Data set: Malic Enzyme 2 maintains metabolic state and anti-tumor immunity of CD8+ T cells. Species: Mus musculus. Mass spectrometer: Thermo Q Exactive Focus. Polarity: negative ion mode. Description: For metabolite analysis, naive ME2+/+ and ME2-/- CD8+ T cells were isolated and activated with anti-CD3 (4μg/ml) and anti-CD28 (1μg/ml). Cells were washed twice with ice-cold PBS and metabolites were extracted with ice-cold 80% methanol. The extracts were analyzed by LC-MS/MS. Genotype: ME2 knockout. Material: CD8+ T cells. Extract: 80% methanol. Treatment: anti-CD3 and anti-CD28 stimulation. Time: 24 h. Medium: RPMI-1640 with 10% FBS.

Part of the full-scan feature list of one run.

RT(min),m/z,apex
10.06,130.088,1.3e7
10.09,124.008,1.2e7
10.09,89.025,4.1e6
10.09,287.053,3.5e6
10.13,124.008,1.2e7
10.13,94.981,2.9e6
10.15,130.088,1.2e7
10.24,124.008,1.1e7
10.27,89.025,3.9e6
10.30,141.017,1.2e7
10.32,89.025,3.9e6
10.39,141.017,1.3e7
10.39,89.025,3.8e6
10.47,106.041,3.0e6
10.53,130.088,1.0e7
10.53,89.025,4.0e6
10.57,217.004,1.7e7
10.57,141.017,1.6e7
10.64,141.017,1.7e7
10.64,127.002,2.4e6
10.70,127.002,2.7e6
10.73,141.017,1.8e7
10.77,89.025,4.6e6
10.79,141.017,1.9e7
10.79,127.002,2.6e6
10.82,89.025,4.6e6
10.82,202.988,4.5e6
10.83,217.004,3.0e7
10.83,201.026,4.0e6
10.88,124.008,1.5e7
10.89,89.025,4.8e6
10.92,124.008,1.4e7
10.98,89.025,4.7e6
11.00,217.004,2.1e7
11.05,141.017,1.8e7
11.06,217.004,2.4e7
11.06,127.002,2.5e6
11.12,89.025,4.9e6
11.15,127.002,2.3e6
11.23,217.004,2.6e7
11.23,141.017,1.9e7
11.23,127.002,2.4e6
11.29,124.008,1.5e7
11.35,217.004,2.7e7
11.38,124.008,2.1e7
11.38,89.025,5.1e6
11.42,124.008,2.8e7
11.48,124.008,3.1e7
11.48,217.004,2.6e7
11.51,89.025,5.2e6
11.51,128.036,2.8e6
11.53,141.017,1.8e7
11.55,106.041,2.8e6
11.59,283.265,4.2e6
11.67,124.008,4.2e7
11.67,271.004,3.6e6
11.73,287.053,2.7e6
11.74,89.025,4.7e6
11.74,116.072,2.6e6
11.76,124.008,2.7e7
11.77,141.017,1.6e7
11.80,181.072,3.4e6
11.86,89.025,5.3e6
11.97,89.025,5.5e6
12.03,141.017,1.6e7
12.03,217.004,1.2e7
12.03,181.072,6.0e6
12.03,106.041,2.9e6
12.03,94.981,2.4e6
12.05,89.025,6.2e6
12.08,71.014,2.5e6
12.09,89.025,6.6e6
12.14,141.017,1.3e7
12.14,89.025,6.8e6
12.17,179.057,9.8e6
12.17,71.014,2.7e6
12.20,89.025,6.4e6
12.23,215.033,1.0e7
12.23,114.056,6.0e6
12.26,89.025,5.9e6
12.32,114.056,6.0e6
12.33,117.020,2.9e6
12.37,141.017,1.3e7
12.41,89.025,4.9e6
12.43,141.017,1.3e7
12.52,217.004,8.7e6
12.54,141.017,1.2e7
12.59,94.981,3.3e6
12.64,141.017,1.2e7
12.73,141.017,1.2e7
12.78,94.981,3.4e6
12.92,141.017,1.2e7
12.92,94.981,3.3e6
12.97,89.025,2.9e6
13.06,115.004,7.6e6
13.06,71.014,4.7e6
13.15,146.046,8.6e6
13.18,141.017,1.1e7
13.22,117.020,1.0e7
13.26,73.030,2.9e6
13.28,306.077,1.9e7
13.30,106.041,4.0e6
13.30,328.059,3.6e6
13.32,117.020,9.3e6
13.35,217.004,1.3e7
13.37,133.015,1.1e7
13.37,132.031,7.2e6
13.45,217.004,1.5e7
13.45,133.015,1.2e7
13.47,130.051,6.5e6
13.47,88.041,4.2e6
13.53,133.015,1.5e7
13.55,217.004,1.8e7
13.58,118.051,2.3e6
13.60,117.020,3.2e6
13.62,141.017,1.2e7
13.62,201.026,2.8e6
13.66,74.025,2.8e6
13.72,74.025,5.6e6
13.75,174.993,3.3e6
13.83,74.025,1.4e7
13.83,304.061,3.2e6
13.85,201.026,3.4e6
13.88,217.004,2.2e7
13.92,146.046,8.2e7
13.92,115.004,4.9e7
13.92,145.062,2.0e7
13.92,89.025,8.7e6
13.92,128.036,8.2e6
13.92,168.028,4.8e6
13.92,135.019,4.5e6
13.92,315.082,3.7e6
13.92,244.014,3.2e6
13.92,302.050,2.6e6
13.92,289.018,2.5e6
13.94,328.059,9.0e6
13.94,128.036,7.9e6
13.94,71.014,7.8e6
13.94,102.056,5.8e6
13.94,72.993,2.4e6
13.96,306.077,1.3e8
13.96,146.046,8.3e7
13.96,131.046,6.0e6
13.96,272.089,4.4e6
13.98,133.015,3.9e8
13.98,115.004,3.4e7
13.98,132.030,1.4e7
13.98,344.033,1.1e7
13.98,71.014,5.5e6
14.00,104.035,3.8e6
14.05,133.015,1.6e8
14.05,88.041,8.4e6
14.05,303.024,4.1e6
14.05,251.990,2.8e6
14.05,229.999,2.4e6
14.05,340.980,2.2e6
14.07,141.017,9.4e6
14.07,267.964,8.0e6
14.07,169.986,2.7e6
14.09,242.080,9.2e6
14.09,316.117,7.0e6
14.12,156.991,3.6e7
14.16,214.049,1.2e7
14.16,321.088,7.2e6
14.19,606.076,6.5e6
14.19,359.044,3.7e6
14.19,302.534,3.0e6
14.21,644.032,3.2e6
14.23,142.976,6.0e6
14.26,156.991,8.0e7
14.26,96.960,1.6e7
14.28,330.871,3.7e6
14.28,232.893,2.3e6
14.32,142.975,8.5e6
14.32,158.989,7.6e6
14.32,352.946,7.0e6
14.32,254.968,5.7e6
14.32,392.881,5.2e6
14.32,294.904,4.8e6
14.32,157.994,4.4e6
14.32,408.912,4.3e6
14.32,310.935,4.1e6
14.32,450.923,3.8e6
14.32,119.017,3.0e6
14.32,490.858,2.7e6
14.32,588.835,2.5e6
14.32,506.889,2.4e6
14.36,565.049,5.3e6
14.36,603.005,2.5e6
14.39,354.062,3.4e6
14.41,540.055,6.6e6
14.41,662.103,5.2e6
14.41,578.011,2.3e6
14.43,141.017,1.4e7
14.43,376.023,2.6e6
14.45,133.015,1.2e7
14.45,179.057,9.0e6
14.45,338.067,7.3e6
14.45,174.993,3.9e6
14.45,239.078,2.6e6
14.47,337.083,3.5e6
14.49,445.054,8.2e6
14.51,141.017,6.6e7
14.53,232.903,3.6e6
14.53,352.862,3.2e6
14.53,276.867,2.7e6
14.55,176.936,3.2e7
14.55,194.947,3.0e7
14.55,314.906,2.1e7
14.55,200.955,1.4e7
14.55,434.865,1.0e7
14.55,554.824,5.9e6
14.55,412.883,3.7e6
14.55,96.968,3.3e6
14.55,174.947,3.1e6
14.55,374.844,2.5e6
14.55,296.895,2.4e6
14.55,532.842,2.3e6
14.55,96.971,2.3e6
14.55,472.821,2.3e6
14.57,141.017,2.4e8
14.57,78.959,1.2e8
14.57,216.929,6.3e7
14.57,198.918,4.2e7
14.57,336.888,3.7e7
14.57,238.911,2.7e7
14.57,298.932,2.4e7
14.57,358.870,2.2e7
14.57,456.847,1.9e7
14.57,478.829,1.7e7
14.57,318.877,1.0e7
14.57,576.806,9.5e6
14.57,280.921,7.8e6
14.57,598.788,7.7e6
14.57,440.873,7.7e6
14.57,426.023,6.5e6
14.57,380.936,5.2e6
14.57,620.770,5.0e6
14.57,220.900,4.9e6
14.57,284.916,3.0e6
14.57,418.891,2.8e6
14.57,96.972,2.7e6
14.57,696.765,2.7e6
14.57,538.809,2.6e6
14.57,762.711,2.2e6
14.59,178.973,9.2e7
14.59,260.893,3.0e7
14.59,320.914,1.4e7
14.59,500.811,1.3e7
14.59,380.852,1.3e7
14.59,462.855,1.1e7
14.59,522.793,7.7e6
14.59,340.859,7.4e6
14.59,164.957,7.4e6
14.59,302.903,7.0e6
14.59,544.775,5.0e6
14.59,642.752,4.3e6
14.59,362.841,3.5e6
14.59,328.880,2.8e6
14.59,440.832,2.7e6
14.59,462.814,2.5e6
14.59,664.734,2.4e6
14.59,451.823,2.3e6
14.61,96.970,3.6e8
14.61,342.896,3.1e7
14.61,260.976,2.8e7
14.61,484.837,1.0e7
14.61,402.917,4.0e6
14.61,402.834,3.6e6
14.61,283.962,3.5e6
14.63,141.017,3.9e8
14.63,127.001,2.7e7
14.63,424.899,2.2e7
14.63,506.903,1.6e7
14.63,566.840,5.7e6
14.63,611.146,4.5e6
14.63,648.844,4.4e6
14.63,633.128,4.1e6
14.63,305.069,2.8e6
14.63,410.884,2.7e6
14.63,730.847,2.6e6
14.63,246.961,2.6e6
14.63,610.888,2.4e6
14.65,588.906,1.0e7
14.65,268.943,9.9e6
14.65,670.909,5.6e6
14.65,677.092,3.7e6
14.65,655.110,3.2e6
14.65,774.894,3.0e6
14.65,528.885,2.5e6
14.65,484.921,2.5e6
14.67,282.958,8.8e7
14.67,364.962,5.5e7
14.67,446.965,3.0e7
14.67,550.950,1.1e7
14.67,386.944,6.8e6
14.67,350.946,5.9e6
14.67,432.949,4.1e6
14.67,692.891,3.2e6
14.69,468.947,9.5e6
14.69,514.952,3.2e6
14.69,856.898,2.5e6
14.69,752.912,2.3e6
14.71,140.012,2.0e7
14.71,632.953,1.3e7
14.71,385.938,4.4e6
14.71,467.942,3.8e6
14.71,259.971,3.1e6
14.71,303.935,2.6e6
14.71,591.952,2.2e6
14.73,326.001,1.9e7
14.73,222.015,1.5e7
14.73,408.004,1.2e7
14.73,490.007,7.2e6
14.73,304.019,5.7e6
14.73,549.945,3.5e6
14.73,140.995,2.6e6
14.73,631.948,2.4e6
14.75,572.010,5.7e6
14.75,243.997,3.8e6
14.75,654.014,3.4e6
14.75,736.016,2.6e6
14.79,141.017,7.4e8
14.79,528.968,1.8e7
14.79,610.971,9.4e6
14.79,796.960,6.0e6
14.79,692.975,3.5e6
14.79,560.979,2.6e6
14.79,836.952,2.3e6
14.81,127.002,3.7e7
14.81,714.957,9.8e6
14.81,878.963,3.8e6
14.81,960.966,2.3e6
14.81,697.958,2.2e6
14.85,549.954,4.0e6
14.85,299.007,2.7e6
14.85,263.476,2.4e6
14.85,381.010,2.4e6
14.86,527.972,4.3e6
14.86,631.957,3.2e6
14.86,426.023,2.8e6
14.86,808.982,2.5e6
14.86,664.972,2.3e6
14.88,127.002,3.6e7
14.88,724.985,2.8e6
14.90,141.017,8.1e8
14.90,726.978,3.5e6
14.92,685.977,4.0e6
14.92,644.975,3.5e6
14.92,767.980,2.8e6
14.94,373.011,1.6e7
14.96,142.021,3.4e7
14.96,141.021,6.1e6
14.96,603.974,2.6e6
15.00,168.043,2.5e6
15.04,141.040,2.8e6
15.05,96.970,1.7e7
15.07,141.017,8.8e8
15.09,99.007,8.0e6
15.09,844.965,3.2e6
15.09,510.026,2.4e6
15.11,96.970,1.5e7
15.11,140.994,3.2e6
15.11,223.023,2.8e6
15.15,127.001,3.3e7
15.15,291.008,1.4e7
15.15,455.015,1.2e7
15.15,865.031,2.9e6
15.15,796.997,2.4e6
15.17,141.017,9.1e8
15.17,619.021,8.7e6
15.17,778.994,3.3e6
15.17,642.982,2.6e6
15.19,428.023,3.0e6
15.19,920.047,2.9e6
15.19,493.995,2.6e6
15.21,574.995,2.5e7
15.21,668.979,3.3e6
15.21,141.040,2.9e6
15.23,822.008,4.6e6
15.23,714.999,2.3e6
15.24,509.023,1.6e7
15.24,591.026,6.0e6
15.24,932.028,4.2e6
15.26,143.021,9.0e6
15.26,780.003,6.6e6
15.26,809.023,6.2e6
15.26,985.011,5.7e6
15.26,862.006,5.2e6
15.26,850.025,4.7e6
15.26,727.021,3.7e6
15.26,739.503,3.0e6
15.26,873.986,2.5e6
15.26,374.015,2.3e6
15.28,141.017,9.3e8
15.28,305.024,2.5e8
15.28,223.021,1.2e8
15.28,739.001,2.8e7
15.28,427.020,2.1e7
15.28,537.018,1.0e7
